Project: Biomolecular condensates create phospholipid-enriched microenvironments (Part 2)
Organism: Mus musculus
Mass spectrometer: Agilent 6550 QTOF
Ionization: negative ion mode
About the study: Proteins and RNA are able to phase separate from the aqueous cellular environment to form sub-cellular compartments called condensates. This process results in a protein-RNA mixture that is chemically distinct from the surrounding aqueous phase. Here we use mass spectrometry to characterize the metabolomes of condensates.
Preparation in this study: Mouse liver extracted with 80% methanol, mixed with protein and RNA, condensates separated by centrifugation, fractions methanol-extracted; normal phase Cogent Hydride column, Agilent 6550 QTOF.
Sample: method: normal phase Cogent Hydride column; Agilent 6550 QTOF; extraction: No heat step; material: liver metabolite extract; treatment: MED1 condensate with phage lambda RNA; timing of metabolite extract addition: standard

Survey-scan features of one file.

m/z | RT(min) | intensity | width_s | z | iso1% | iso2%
123.044 | 15.32 | 2.4e4 | 5 | - | - | -
289.532 | 15.34 | 3.3e4 | 6 | - | - | -
272.937 | 15.62 | 2.4e4 | 9 | - | - | -
289.515 | 15.73 | 3.3e4 | 10 | - | - | -
123.044 | 16.25 | 2.9e4 | 54 | - | - | -
595.019 | 16.46 | 3.2e4 | 121 | - | - | -
76.970 | 16.68 | 3.0e4 | 29 | - | - | -
607.132 | 16.71 | 4.1e4 | 320 | - | - | -
123.044 | 16.71 | 2.8e4 | 13 | - | - | -
288.951 | 16.89 | 3.0e4 | 212 | - | - | -
289.530 | 17.49 | 2.6e4 | 8 | - | - | -
637.089 | 17.70 | 4.1e4 | 40 | - | - | -
123.013 | 17.79 | 2.4e4 | 16 | - | - | -
288.951 | 18.07 | 2.4e4 | 16 | - | - | -
588.854 | 18.30 | 2.7e4 | 14 | - | - | -
288.951 | 18.36 | 2.6e4 | 14 | - | - | -
483.883 | 18.43 | 3.8e4 | 121 | - | - | -
123.013 | 18.96 | 3.2e4 | 414 | - | - | -
357.030 | 18.99 | 3.1e4 | 71 | - | - | -
174.956 | 19.01 | 2.5e4 | 7 | - | - | -
173.958 | 19.04 | 2.7e4 | 41 | - | - | -
212.971 | 19.06 | 2.7e4 | 25 | - | - | -
145.540 | 19.14 | 3.1e4 | 132 | - | - | -
174.956 | 19.24 | 2.5e4 | 17 | - | - | -
260.919 | 19.24 | 2.3e4 | 7 | - | - | -
76.970 | 19.26 | 3.6e4 | 454 | - | - | -
174.955 | 19.62 | 2.5e4 | 15 | - | - | -
289.518 | 19.85 | 2.8e4 | 9 | - | - | -
292.946 | 19.90 | 2.5e4 | 10 | - | - | -
174.956 | 20.07 | 2.4e4 | 6 | - | - | -
491.045 | 20.18 | 3.1e4 | 140 | - | - | -
290.949 | 20.48 | 2.4e4 | 6 | - | - | -
473.035 | 20.71 | 4.0e4 | 179 | - | - | -
174.955 | 20.84 | 2.5e4 | 17 | - | - | -
340.001 | 20.98 | 2.5e4 | 15 | - | - | -
145.540 | 21.24 | 2.5e4 | 17 | - | - | -
194.906 | 21.61 | 2.8e4 | 178 | - | - | -
289.277 | 21.80 | 3.7e4 | 9 | - | - | -
145.540 | 21.82 | 2.5e4 | 13 | - | - | -
61.017 | 22.71 | 1.5e4 | 106 | - | - | -
157.001 | 22.75 | 1.6e4 | 106 | - | - | -
479.370 | 22.76 | 1.7e4 | 68 | - | - | -
370.869 | 22.76 | 1.4e4 | 81 | - | - | -
363.934 | 22.78 | 3.4e4 | 139 | - | - | -
668.830 | 22.78 | 1.5e4 | 72 | - | - | -
304.964 | 22.78 | 1.2e4 | 80 | - | - | -
418.378 | 22.78 | 1.1e4 | 58 | - | - | -
545.848 | 22.81 | 3.6e4 | 116 | - | - | -
501.374 | 22.81 | 1.8e4 | 79 | - | - | -
552.863 | 22.81 | 1.5e4 | 69 | - | - | -
768.811 | 22.81 | 1.2e4 | 68 | - | - | -
188.972 | 22.83 | 2.4e4 | 120 | - | - | -
375.904 | 22.83 | 2.0e4 | 88 | - | - | -
418.878 | 22.83 | 1.3e4 | 58 | - | - | -
531.358 | 22.83 | 1.2e4 | 45 | - | - | -
470.865 | 22.83 | 1.0e4 | 23 | - | - | -
455.889 | 22.85 | 2.6e4 | 95 | - | - | -
649.823 | 22.85 | 2.0e4 | 73 | - | - | -
510.877 | 22.85 | 1.9e4 | 95 | - | - | -
542.856 | 22.85 | 1.5e4 | 76 | - | - | -
695.826 | 22.85 | 1.4e4 | 68 | - | - | -
544.356 | 22.85 | 1.2e4 | 54 | - | - | -
420.918 | 22.86 | 2.1e4 | 119 | - | - | -
680.846 | 22.86 | 1.6e4 | 80 | - | - | -
559.865 | 22.86 | 1.5e4 | 77 | - | - | -
771.806 | 22.86 | 1.2e4 | 59 | - | - | -
585.862 | 22.86 | 1.2e4 | 63 | - | - | -
294.944 | 22.86 | 1.2e4 | 74 | - | - | -
582.849 | 22.86 | 8.7e3 | 29 | 2 | 103 | -
796.803 | 22.88 | 3.2e4 | 111 | - | - | -
795.805 | 22.88 | 3.2e4 | 106 | - | - | -
456.888 | 22.88 | 1.9e4 | 83 | - | - | -
440.382 | 22.88 | 1.8e4 | 74 | - | - | -
509.879 | 22.88 | 1.7e4 | 91 | - | - | -
492.868 | 22.88 | 1.5e4 | 69 | - | - | -
291.948 | 22.88 | 1.3e4 | 83 | - | - | -
679.847 | 22.88 | 1.3e4 | 75 | - | - | -
529.886 | 22.88 | 1.2e4 | 84 | - | - | -
428.885 | 22.88 | 1.0e4 | 44 | - | - | -
689.835 | 22.88 | 1.0e4 | 55 | - | - | -
596.343 | 22.88 | 9.3e3 | 29 | 2 | 116 | -
658.334 | 22.88 | 8.8e3 | 17 | - | - | -
554.866 | 22.88 | 8.5e3 | 23 | - | - | -
168.964 | 22.90 | 3.2e4 | 164 | - | - | -
306.962 | 22.90 | 2.3e4 | 109 | - | - | -
353.910 | 22.90 | 2.1e4 | 102 | - | - | -
425.912 | 22.90 | 1.7e4 | 96 | - | - | -
511.913 | 22.90 | 1.5e4 | 89 | - | - | -
569.848 | 22.90 | 1.5e4 | 73 | - | - | -
752.800 | 22.90 | 1.4e4 | 64 | - | - | -
813.811 | 22.90 | 1.4e4 | 75 | - | - | -
646.830 | 22.90 | 1.3e4 | 64 | - | - | -
650.825 | 22.90 | 1.2e4 | 64 | - | - | -
448.891 | 22.90 | 1.2e4 | 47 | - | - | -
530.868 | 22.90 | 1.1e4 | 8 | - | - | -
480.877 | 22.90 | 1.0e4 | 35 | - | - | -
577.871 | 22.90 | 1.0e4 | 51 | - | - | -
772.805 | 22.90 | 9.6e3 | 21 | - | - | -
551.862 | 22.90 | 9.0e3 | 16 | 2 | 106 | -
901.776 | 22.90 | 8.3e3 | 21 | - | - | -
